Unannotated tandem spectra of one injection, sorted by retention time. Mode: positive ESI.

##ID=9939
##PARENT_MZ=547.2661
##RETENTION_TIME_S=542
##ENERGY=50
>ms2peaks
(136.0474,999)
(154.0596,837)
(282.7859,722)
(391.1434,602)
//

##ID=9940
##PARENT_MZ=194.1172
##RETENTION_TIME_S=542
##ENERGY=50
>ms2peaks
(58.0653,305)
(107.0491,284)
(135.0441,999)
(194.1174,624)
//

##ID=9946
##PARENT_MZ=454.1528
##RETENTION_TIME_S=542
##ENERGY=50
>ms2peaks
(52.0834,598)
(63.0521,575)
(192.0141,999)
(431.1421,705)
//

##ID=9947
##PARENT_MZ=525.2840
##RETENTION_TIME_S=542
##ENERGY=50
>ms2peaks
(61.2377,761)
(66.2022,780)
(105.1959,748)
(347.8124,771)
(351.4941,801)
(484.9357,999)
(501.8490,808)
//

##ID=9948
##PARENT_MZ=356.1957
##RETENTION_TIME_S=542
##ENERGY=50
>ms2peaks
(58.0651,999)
(86.9082,517)
(114.8829,468)
(168.0691,613)
(172.7917,495)
(225.1268,642)
(350.8918,508)
//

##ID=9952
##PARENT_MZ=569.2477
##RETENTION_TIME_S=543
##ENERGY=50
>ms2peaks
(80.4255,875)
(186.1567,999)
(200.5447,882)
(293.7085,966)
(559.1962,946)
//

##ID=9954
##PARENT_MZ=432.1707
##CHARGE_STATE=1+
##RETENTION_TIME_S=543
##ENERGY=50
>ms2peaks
(80.8773,999)
(80.9984,928)
(91.0108,927)
(209.1391,994)
//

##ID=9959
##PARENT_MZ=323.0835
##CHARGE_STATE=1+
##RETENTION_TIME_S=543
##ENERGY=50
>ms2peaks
(60.2361,924)
(309.1395,999)
//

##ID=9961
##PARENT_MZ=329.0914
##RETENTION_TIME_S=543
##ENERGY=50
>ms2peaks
(102.6655,403)
(176.0399,999)
//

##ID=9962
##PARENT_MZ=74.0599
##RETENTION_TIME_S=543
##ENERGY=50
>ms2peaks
(46.0650,999)
(74.0600,53)
//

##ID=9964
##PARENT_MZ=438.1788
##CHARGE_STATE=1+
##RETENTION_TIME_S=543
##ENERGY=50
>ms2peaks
(52.6801,941)
(53.4320,952)
(204.8008,999)
//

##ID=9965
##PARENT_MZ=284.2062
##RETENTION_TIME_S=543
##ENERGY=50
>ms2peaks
(61.6609,920)
(87.8910,904)
(100.7132,999)
(151.4321,922)
(163.6762,939)
//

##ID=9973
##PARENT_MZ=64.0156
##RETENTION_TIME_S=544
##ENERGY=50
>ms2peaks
(61.0500,999)
//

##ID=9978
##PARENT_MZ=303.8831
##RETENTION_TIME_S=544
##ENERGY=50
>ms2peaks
(58.0650,307)
(91.0541,999)
(212.2371,195)
(260.1748,31)
//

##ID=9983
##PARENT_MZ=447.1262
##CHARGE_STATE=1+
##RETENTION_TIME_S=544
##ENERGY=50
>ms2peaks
(77.5846,999)
(82.3010,937)
(99.4703,967)
(371.2021,958)
//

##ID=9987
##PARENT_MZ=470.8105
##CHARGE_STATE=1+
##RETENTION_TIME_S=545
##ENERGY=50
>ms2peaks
(55.3696,946)
(79.6176,991)
(130.5841,881)
(137.2830,957)
(175.7772,895)
(198.0811,958)
(224.4601,930)
(230.7888,995)
(318.4779,905)
(461.7562,999)
//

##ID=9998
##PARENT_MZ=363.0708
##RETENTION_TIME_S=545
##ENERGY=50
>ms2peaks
(51.2349,916)
(93.6458,999)
(110.2982,861)
(112.9149,934)
(123.1425,914)
//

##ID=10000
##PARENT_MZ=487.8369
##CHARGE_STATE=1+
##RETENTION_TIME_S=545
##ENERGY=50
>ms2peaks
(54.0977,908)
(90.9902,980)
(320.3835,999)
//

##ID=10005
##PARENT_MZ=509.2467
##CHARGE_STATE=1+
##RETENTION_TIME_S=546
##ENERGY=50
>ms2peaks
(68.0449,270)
(243.8910,276)
(247.1094,999)
(320.7090,283)
//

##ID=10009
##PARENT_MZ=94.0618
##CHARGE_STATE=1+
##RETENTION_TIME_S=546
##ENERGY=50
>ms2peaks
(47.0531,999)
(54.7994,49)
(57.2617,57)
(94.0644,87)
//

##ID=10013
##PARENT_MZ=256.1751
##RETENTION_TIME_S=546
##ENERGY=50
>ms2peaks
(57.0548,596)
(88.9521,607)
(89.0595,999)
(96.9119,630)
(101.9356,562)
(102.9594,572)
(109.1001,574)
(121.8861,562)
(123.9126,594)
(137.8880,652)
(177.8270,576)
(190.8946,577)
(207.1824,588)
(211.1172,611)
//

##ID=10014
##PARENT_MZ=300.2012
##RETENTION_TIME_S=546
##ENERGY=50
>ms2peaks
(58.4097,825)
(81.6310,938)
(111.5802,936)
(164.0290,946)
(170.7128,951)
(184.0408,999)
(228.9892,911)
(261.6336,869)
//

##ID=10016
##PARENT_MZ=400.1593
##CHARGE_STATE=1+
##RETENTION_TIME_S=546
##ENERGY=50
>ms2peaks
(144.9937,177)
(198.0734,167)
(247.1089,999)
(297.7772,143)
//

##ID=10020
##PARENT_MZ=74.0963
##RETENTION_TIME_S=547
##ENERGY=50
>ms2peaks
(46.0650,113)
(74.0964,999)
//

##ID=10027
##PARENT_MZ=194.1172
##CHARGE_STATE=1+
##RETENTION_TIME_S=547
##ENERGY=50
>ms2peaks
(58.0652,245)
(68.9567,74)
(107.0494,282)
(135.0437,999)
(194.1175,681)
//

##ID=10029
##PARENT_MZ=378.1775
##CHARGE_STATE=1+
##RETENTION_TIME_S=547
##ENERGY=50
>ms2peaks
(50.7341,813)
(79.7869,972)
(98.8503,999)
(115.8898,833)
(332.4911,910)
//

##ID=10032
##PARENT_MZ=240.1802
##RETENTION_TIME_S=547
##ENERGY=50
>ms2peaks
(59.2175,934)
(59.4829,688)
(62.3241,657)
(75.8116,734)
(82.2875,713)
(124.1447,781)
(194.9874,720)
(211.3581,999)
//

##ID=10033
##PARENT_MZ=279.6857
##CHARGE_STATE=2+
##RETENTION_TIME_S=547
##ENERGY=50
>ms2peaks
(60.5244,802)
(65.1089,527)
(82.2041,579)
(82.7229,591)
(201.0453,653)
(279.6867,999)
(301.3491,651)
//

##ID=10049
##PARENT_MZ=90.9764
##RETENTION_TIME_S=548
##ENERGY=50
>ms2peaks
(42.2256,974)
(45.2389,993)
(49.2305,969)
(50.0562,899)
(60.8734,842)
(82.8032,999)
//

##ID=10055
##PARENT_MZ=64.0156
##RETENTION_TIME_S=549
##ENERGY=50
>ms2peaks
(54.9500,999)
//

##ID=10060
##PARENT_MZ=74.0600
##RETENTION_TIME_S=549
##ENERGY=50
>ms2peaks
(46.0650,999)
(74.0602,96)
//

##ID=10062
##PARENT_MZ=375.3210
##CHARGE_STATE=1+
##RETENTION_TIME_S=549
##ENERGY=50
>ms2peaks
(115.4214,878)
(249.7252,999)
(253.3861,935)
//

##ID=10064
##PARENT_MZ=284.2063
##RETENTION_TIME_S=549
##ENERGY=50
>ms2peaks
(71.1076,735)
(75.9398,733)
(84.9533,702)
(92.5112,781)
(210.6353,999)
//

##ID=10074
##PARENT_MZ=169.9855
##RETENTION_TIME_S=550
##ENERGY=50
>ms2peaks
(41.0219,928)
(42.9806,948)
(81.0562,912)
(138.8267,963)
(142.0912,999)
(169.9854,984)
//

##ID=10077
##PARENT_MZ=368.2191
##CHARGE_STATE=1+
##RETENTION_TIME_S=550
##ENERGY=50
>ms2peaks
(57.0108,947)
(126.9206,909)
(316.9326,999)
(346.7776,905)
//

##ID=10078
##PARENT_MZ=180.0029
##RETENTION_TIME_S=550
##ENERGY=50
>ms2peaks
(41.5350,927)
(43.1441,923)
(73.6602,871)
(75.1039,968)
(94.1366,840)
(159.0929,999)
//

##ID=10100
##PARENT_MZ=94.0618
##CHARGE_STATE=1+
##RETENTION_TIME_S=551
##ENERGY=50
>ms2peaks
(43.3049,278)
(47.0532,999)
(55.0965,256)
(57.7401,239)
(61.0284,273)
(94.0655,438)
//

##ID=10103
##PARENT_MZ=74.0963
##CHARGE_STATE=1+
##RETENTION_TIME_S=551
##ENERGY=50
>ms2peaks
(46.0651,109)
(74.0964,999)
//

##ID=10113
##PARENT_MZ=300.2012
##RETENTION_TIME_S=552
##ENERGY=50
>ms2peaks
(131.1030,940)
(188.9939,979)
(195.9653,999)
(238.2087,897)
//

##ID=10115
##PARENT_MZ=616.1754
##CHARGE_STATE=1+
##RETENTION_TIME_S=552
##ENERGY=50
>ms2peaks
(162.0237,134)
(352.2706,167)
(483.1227,238)
(497.1422,387)
(498.1476,651)
(557.1639,672)
(616.1744,999)
//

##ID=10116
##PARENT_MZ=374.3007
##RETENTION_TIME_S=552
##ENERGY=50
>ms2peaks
(62.1244,798)
(80.3294,885)
(83.5009,936)
(94.9353,823)
(97.5170,874)
(114.6462,999)
(117.4114,877)
(118.9881,889)
(148.5164,819)
(228.2286,933)
//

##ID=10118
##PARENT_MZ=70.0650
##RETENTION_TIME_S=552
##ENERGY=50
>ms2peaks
(41.2000,162)
(70.0652,999)
//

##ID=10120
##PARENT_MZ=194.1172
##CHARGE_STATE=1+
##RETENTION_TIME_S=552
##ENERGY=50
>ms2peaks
(58.0652,317)
(107.0493,254)
(116.9602,78)
(135.0441,999)
(194.1173,819)
//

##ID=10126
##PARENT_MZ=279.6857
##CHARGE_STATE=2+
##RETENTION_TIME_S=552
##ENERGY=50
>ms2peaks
(62.9796,131)
(67.0542,135)
(70.0651,286)
(79.8284,139)
(84.0808,354)
(94.1304,149)
(103.5968,146)
(120.0806,311)
(206.1515,577)
(230.5321,134)
(279.6864,999)
(306.2188,190)
(385.5861,159)
//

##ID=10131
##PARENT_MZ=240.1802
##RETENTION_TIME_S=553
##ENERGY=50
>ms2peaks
(60.6279,999)
(85.5582,852)
(85.6360,834)
(110.7094,831)
(115.0912,875)
(129.1692,896)
(208.0500,853)
//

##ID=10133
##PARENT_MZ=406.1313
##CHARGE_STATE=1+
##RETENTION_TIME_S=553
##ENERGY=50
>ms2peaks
(66.5390,420)
(69.4055,375)
(83.2583,431)
(186.1424,416)
(266.5980,444)
(406.1334,999)
//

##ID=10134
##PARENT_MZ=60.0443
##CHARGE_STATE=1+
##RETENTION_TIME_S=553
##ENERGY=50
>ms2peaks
(42.0338,16)
(43.0178,354)
(60.0443,999)
//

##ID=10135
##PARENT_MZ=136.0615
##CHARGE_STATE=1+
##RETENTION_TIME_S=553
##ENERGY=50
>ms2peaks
(119.0353,96)
(136.0618,999)
//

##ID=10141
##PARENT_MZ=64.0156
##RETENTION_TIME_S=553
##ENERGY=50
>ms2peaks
(49.2814,999)
//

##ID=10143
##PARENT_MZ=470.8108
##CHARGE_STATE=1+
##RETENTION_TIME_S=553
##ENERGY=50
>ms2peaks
(53.8018,967)
(61.0923,999)
(79.4622,927)
(83.6978,880)
(94.2371,955)
(100.2476,975)
(106.6453,983)
(143.3561,916)
(207.5270,969)
//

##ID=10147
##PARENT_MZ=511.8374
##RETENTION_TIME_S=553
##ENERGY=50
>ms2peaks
(59.6422,731)
(100.2313,739)
(111.0347,686)
(156.9017,999)
(338.5324,793)
//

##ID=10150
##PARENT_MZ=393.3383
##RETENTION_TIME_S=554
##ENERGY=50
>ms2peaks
(66.9112,953)
(81.6702,999)
//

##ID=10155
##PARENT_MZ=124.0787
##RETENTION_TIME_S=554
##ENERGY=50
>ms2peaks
(59.0594,841)
(60.0437,54)
(77.0700,999)
(106.0685,227)
(124.0775,123)
//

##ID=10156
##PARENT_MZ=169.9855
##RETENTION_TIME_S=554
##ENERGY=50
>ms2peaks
(63.3241,541)
(94.9684,659)
(109.0079,609)
(109.1809,492)
(169.9866,999)
//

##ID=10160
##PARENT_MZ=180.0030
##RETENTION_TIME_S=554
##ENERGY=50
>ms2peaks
(44.1997,909)
(51.0577,899)
(51.6656,807)
(52.7097,904)
(71.5065,999)
(86.6077,771)
(87.0614,970)
(88.8144,898)
(89.5563,818)
(99.5948,808)
(152.3536,848)
(156.8477,855)
//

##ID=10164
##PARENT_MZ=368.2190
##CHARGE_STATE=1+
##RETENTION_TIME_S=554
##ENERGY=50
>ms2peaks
(62.0441,756)
(65.9475,798)
(243.9498,733)
(294.2072,999)
//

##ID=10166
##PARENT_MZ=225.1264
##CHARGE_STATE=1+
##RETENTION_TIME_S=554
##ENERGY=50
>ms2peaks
(58.0652,697)
(128.1472,520)
(168.0692,999)
(225.1242,503)
//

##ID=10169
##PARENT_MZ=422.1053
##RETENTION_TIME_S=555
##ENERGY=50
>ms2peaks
(51.9254,999)
(145.4683,863)
(146.7940,946)
(193.8562,874)
(226.3256,892)
(319.8795,877)
//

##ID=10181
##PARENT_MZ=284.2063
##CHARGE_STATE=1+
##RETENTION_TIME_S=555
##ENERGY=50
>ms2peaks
(54.6594,892)
(55.9089,848)
(58.0213,781)
(86.5564,735)
(156.4628,999)
(163.5307,802)
//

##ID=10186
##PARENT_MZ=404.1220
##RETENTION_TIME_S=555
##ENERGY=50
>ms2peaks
(50.7888,948)
(58.9936,908)
(82.3269,999)
(93.4051,904)
(104.1943,918)
(141.4404,924)
(145.0730,817)
(285.8127,922)
//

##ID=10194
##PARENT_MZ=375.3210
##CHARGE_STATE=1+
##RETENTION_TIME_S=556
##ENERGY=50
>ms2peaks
(76.8875,926)
(140.9192,999)
(355.2155,961)
(357.1133,935)
//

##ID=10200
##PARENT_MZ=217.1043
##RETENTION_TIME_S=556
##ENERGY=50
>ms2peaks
(65.9461,62)
(70.0652,999)
(80.0070,75)
(80.9482,117)
(217.1049,124)
//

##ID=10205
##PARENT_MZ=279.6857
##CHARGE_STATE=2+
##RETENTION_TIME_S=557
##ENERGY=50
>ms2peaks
(60.0809,81)
(67.0541,46)
(70.0651,113)
(84.0806,207)
(120.0804,177)
(140.6187,41)
(149.0116,47)
(153.6119,43)
(183.1493,174)
(195.7148,44)
(206.1516,357)
(240.1715,39)
(279.6856,999)
(306.2170,146)
//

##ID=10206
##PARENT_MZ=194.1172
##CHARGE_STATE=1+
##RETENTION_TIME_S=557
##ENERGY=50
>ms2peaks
(58.0651,452)
(107.0491,333)
(135.0437,999)
(194.1170,565)
//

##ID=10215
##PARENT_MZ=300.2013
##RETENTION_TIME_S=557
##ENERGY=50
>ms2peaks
(56.6264,780)
(66.6609,725)
(85.6644,776)
(158.3312,857)
(180.5308,999)
(218.6589,769)
(254.4157,991)
//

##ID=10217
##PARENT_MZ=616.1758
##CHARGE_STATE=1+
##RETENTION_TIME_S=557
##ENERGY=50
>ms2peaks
(86.8812,211)
(246.9280,230)
(375.9968,236)
(483.1302,236)
(497.1408,539)
(498.1491,801)
(506.6582,217)
(557.1658,712)
(616.1755,999)
//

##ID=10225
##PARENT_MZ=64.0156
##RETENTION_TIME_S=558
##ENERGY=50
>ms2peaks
(40.5944,961)
(40.6424,887)
(43.2328,928)
(43.7576,908)
(44.3025,873)
(44.8618,862)
(46.8879,917)
(47.0503,836)
(52.4254,826)
(53.7073,813)
(56.6738,913)
(59.2597,941)
(59.5881,999)
(60.6030,859)
//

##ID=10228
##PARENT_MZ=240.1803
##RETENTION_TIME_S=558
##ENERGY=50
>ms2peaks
(50.9954,999)
(59.7398,984)
(103.4629,869)
//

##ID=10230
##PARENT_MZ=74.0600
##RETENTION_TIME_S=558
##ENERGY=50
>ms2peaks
(46.0650,999)
(74.0600,47)
//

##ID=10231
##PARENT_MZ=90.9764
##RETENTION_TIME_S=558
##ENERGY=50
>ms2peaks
(40.3060,874)
(46.0888,999)
(55.2259,858)
//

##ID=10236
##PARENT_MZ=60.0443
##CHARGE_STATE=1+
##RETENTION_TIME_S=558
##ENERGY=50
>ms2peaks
(42.0337,18)
(42.2104,14)
(43.0178,394)
(60.0443,999)
//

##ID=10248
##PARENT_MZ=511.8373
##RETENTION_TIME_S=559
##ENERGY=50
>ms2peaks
(83.0314,999)
(94.6385,914)
(94.8202,803)
(95.5724,939)
(182.9638,892)
(199.3897,842)
//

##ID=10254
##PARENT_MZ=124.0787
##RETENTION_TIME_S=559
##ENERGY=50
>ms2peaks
(59.0595,890)
(77.0701,926)
(124.0764,999)
//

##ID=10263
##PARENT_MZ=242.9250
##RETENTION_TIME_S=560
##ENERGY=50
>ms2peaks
(97.7499,983)
(101.2933,938)
(215.3746,999)
//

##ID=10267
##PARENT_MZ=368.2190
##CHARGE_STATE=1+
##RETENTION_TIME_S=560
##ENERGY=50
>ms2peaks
(50.9871,782)
(53.0105,981)
(59.0491,999)
(164.0340,989)
(167.0812,991)
//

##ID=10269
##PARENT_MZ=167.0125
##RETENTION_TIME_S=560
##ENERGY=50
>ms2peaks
(46.4394,381)
(54.0524,384)
(58.2256,385)
(78.3216,393)
(84.9599,999)
(98.5577,372)
(107.4821,415)
//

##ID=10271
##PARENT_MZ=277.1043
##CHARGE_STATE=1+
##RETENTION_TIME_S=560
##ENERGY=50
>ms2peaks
(51.3798,902)
(90.8738,890)
(93.1189,809)
(165.0474,812)
(197.3351,736)
(270.3858,999)
//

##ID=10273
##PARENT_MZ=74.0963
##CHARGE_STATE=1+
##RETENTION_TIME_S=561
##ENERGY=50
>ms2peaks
(46.0651,114)
(74.0964,999)
//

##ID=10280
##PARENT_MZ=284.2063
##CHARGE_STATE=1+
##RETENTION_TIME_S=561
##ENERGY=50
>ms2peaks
(59.1382,820)
(71.6128,999)
(77.0585,950)
(93.9243,790)
(98.8486,756)
(126.2052,833)
(168.6354,788)
(251.9345,859)
//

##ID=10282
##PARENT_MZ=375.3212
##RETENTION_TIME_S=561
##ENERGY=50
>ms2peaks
(55.7607,930)
(65.1589,866)
(70.6719,978)
(113.7342,915)
(144.8490,999)
(171.0318,904)
(196.7373,950)
(333.4553,850)
//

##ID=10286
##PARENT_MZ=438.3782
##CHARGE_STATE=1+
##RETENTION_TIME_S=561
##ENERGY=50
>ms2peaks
(89.0599,999)
(98.0316,732)
(193.2023,662)
(259.8423,666)
//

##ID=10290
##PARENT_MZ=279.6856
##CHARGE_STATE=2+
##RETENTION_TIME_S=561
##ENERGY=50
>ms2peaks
(60.0807,62)
(67.0542,43)
(70.0649,109)
(84.0805,242)
(120.0806,190)
(128.1065,41)
(138.0915,40)
(183.1491,173)
(195.1487,44)
(206.1519,278)
(240.1702,54)
(241.1538,38)
(279.6859,999)
(306.2176,185)
//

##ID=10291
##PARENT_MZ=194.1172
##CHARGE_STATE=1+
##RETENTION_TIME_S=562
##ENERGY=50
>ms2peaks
(57.0182,51)
(58.0652,244)
(107.0495,227)
(135.0439,999)
(194.1167,562)
//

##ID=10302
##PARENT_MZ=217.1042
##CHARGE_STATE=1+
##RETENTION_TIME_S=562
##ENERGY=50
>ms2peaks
(60.1923,514)
(75.1455,480)
(80.9477,625)
(169.4260,463)
(217.1044,999)
//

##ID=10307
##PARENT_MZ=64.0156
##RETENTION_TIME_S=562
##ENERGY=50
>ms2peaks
(43.8124,999)
(44.8950,958)
(59.0295,842)
//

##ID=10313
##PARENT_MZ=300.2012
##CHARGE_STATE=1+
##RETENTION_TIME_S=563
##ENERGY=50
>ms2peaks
(55.7440,930)
(61.0435,999)
(62.1398,787)
(79.1487,833)
//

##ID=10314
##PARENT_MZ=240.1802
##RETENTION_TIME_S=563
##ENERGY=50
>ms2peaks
(72.4693,744)
(106.3236,999)
(115.9998,829)
//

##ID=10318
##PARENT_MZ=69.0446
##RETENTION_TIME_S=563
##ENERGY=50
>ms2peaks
(43.1365,120)
(54.0047,115)
(56.3351,138)
(61.8859,140)
(69.0446,999)
//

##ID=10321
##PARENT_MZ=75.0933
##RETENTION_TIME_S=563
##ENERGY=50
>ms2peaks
(45.7245,223)
(46.0650,999)
(46.6911,203)
(47.0683,536)
(51.4619,255)
(51.8080,209)
//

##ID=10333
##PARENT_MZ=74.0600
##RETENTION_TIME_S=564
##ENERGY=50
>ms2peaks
(46.0651,999)
//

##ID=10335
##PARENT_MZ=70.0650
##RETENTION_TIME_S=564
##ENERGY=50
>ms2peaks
(70.0651,999)
//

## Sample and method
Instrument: Thermo Orbitrap Exploris 240
Run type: pooled QC
Sample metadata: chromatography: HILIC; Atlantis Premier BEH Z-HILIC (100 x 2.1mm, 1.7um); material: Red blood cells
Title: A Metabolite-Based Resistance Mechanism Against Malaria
